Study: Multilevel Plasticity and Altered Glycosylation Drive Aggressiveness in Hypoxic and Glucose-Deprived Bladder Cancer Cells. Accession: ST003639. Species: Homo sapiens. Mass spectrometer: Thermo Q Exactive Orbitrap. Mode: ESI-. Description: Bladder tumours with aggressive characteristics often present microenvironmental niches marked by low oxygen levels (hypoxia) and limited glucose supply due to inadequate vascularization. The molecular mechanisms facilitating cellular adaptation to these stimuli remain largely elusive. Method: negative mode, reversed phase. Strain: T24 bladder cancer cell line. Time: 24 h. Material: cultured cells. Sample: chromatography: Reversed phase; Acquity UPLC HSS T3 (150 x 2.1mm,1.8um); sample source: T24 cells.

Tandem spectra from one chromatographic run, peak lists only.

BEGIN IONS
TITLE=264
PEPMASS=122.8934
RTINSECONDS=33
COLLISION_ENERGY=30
122.8932 100
111.8893 9
106.9698 10
101.1223 13
94.9918 43
87.9242 48
78.9970 62
END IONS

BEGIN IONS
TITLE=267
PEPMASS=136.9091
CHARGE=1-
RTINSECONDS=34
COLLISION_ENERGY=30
95.2234 4
93.0335 28
92.9190 100
74.8695 4
66.8715 4
50.8754 4
END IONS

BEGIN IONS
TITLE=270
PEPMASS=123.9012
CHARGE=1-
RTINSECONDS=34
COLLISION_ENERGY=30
105.9349 27
87.9241 100
78.0980 10
53.0728 10
END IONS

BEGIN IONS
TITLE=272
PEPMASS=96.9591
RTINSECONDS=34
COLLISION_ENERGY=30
96.9591 100
79.9563 5
78.9579 13
END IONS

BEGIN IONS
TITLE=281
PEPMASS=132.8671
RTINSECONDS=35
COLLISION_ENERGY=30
132.8671 100
104.8475 4
90.9168 4
64.9921 4
53.0063 4
END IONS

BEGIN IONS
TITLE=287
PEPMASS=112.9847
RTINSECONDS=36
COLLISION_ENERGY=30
68.9946 100
END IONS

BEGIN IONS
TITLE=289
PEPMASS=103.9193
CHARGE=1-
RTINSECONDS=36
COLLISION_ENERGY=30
103.9193 100
87.9242 4
77.9844 2
63.9076 2
END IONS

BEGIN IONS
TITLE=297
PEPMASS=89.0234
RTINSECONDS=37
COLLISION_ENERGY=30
89.0234 100
69.3630 3
62.8355 3
END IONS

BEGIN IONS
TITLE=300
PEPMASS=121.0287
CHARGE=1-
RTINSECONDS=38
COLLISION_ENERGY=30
121.0287 100
93.0334 3
84.5825 2
78.2432 2
58.4869 2
58.1548 2
END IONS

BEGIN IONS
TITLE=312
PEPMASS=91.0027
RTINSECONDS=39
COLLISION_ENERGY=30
83.3653 94
78.5239 100
58.5412 87
54.3653 84
END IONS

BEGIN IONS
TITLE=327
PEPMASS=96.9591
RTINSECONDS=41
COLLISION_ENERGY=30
96.9591 100
79.9562 6
78.9579 14
END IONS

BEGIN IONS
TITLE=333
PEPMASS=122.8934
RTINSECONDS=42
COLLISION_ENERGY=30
122.8942 15
94.9920 58
87.9241 14
78.9969 100
65.0169 10
61.9871 20
END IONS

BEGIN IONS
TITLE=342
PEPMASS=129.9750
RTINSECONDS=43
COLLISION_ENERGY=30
61.9872 100
END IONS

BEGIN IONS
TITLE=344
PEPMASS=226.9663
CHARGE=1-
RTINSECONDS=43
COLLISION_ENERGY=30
198.2235 3
164.9941 6
158.9781 56
131.9843 3
130.9829 100
115.0479 3
114.9878 36
102.9877 5
86.9927 10
70.9976 5
END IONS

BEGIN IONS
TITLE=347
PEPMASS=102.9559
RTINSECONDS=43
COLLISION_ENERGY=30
96.4084 95
74.9607 100
74.1450 87
71.0190 85
57.0330 85
56.5901 68
END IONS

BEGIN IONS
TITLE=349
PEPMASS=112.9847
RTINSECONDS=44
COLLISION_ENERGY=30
84.9898 100
70.9849 42
68.9944 77
62.9552 35
END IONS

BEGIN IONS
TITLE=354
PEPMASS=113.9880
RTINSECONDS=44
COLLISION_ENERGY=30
87.5409 72
71.4209 80
71.0489 100
57.7487 77
END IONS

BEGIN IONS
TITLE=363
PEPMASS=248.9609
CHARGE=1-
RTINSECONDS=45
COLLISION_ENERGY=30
112.9848 100
END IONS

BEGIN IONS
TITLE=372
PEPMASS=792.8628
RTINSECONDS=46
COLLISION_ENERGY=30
688.4780 4
432.0005 5
423.2132 3
316.9507 4
248.9610 12
180.9726 5
164.9856 4
112.9848 100
104.9532 3
102.9558 6
END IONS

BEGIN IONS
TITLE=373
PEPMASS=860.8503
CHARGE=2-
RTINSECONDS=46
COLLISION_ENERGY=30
1095.9236 13
788.3063 14
659.9396 22
452.9257 41
432.0043 19
384.9352 13
316.9488 47
248.9604 100
180.9728 24
164.9867 15
END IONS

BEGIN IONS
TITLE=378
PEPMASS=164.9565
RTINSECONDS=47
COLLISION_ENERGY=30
136.9317 6
96.9686 100
96.9212 9
78.9579 38
END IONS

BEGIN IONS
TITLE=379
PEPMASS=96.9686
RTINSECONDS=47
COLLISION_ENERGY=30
96.9687 12
78.9579 100
END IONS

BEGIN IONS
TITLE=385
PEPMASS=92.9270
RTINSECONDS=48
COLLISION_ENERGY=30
92.9270 100
87.9258 1
END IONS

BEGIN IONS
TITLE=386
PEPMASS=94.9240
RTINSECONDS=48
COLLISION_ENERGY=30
94.9241 100
92.0309 1
89.8999 1
82.0544 1
END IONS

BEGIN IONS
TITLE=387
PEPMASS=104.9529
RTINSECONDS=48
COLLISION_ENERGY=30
97.5143 90
92.6280 91
71.4941 100
66.5657 78
63.8459 91
END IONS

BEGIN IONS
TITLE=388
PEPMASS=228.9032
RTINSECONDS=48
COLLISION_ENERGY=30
204.1507 6
168.0276 12
164.9861 14
164.9324 7
102.9559 9
96.9211 10
94.9242 61
92.9272 100
END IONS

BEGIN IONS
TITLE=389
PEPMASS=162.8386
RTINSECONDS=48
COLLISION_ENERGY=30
162.8388 100
94.9241 2
END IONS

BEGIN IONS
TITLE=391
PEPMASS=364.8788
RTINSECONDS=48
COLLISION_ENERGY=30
237.2136 56
191.9917 43
164.9852 95
94.9242 100
92.9270 39
89.0228 37
END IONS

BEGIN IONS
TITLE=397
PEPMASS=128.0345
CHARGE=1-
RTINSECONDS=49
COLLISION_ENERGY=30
128.0346 100
104.4661 3
85.5698 3
82.0288 6
61.8181 3
61.7296 2
54.0541 2
END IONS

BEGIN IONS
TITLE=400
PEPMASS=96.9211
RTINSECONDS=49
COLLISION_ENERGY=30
96.9211 9
78.9579 100
END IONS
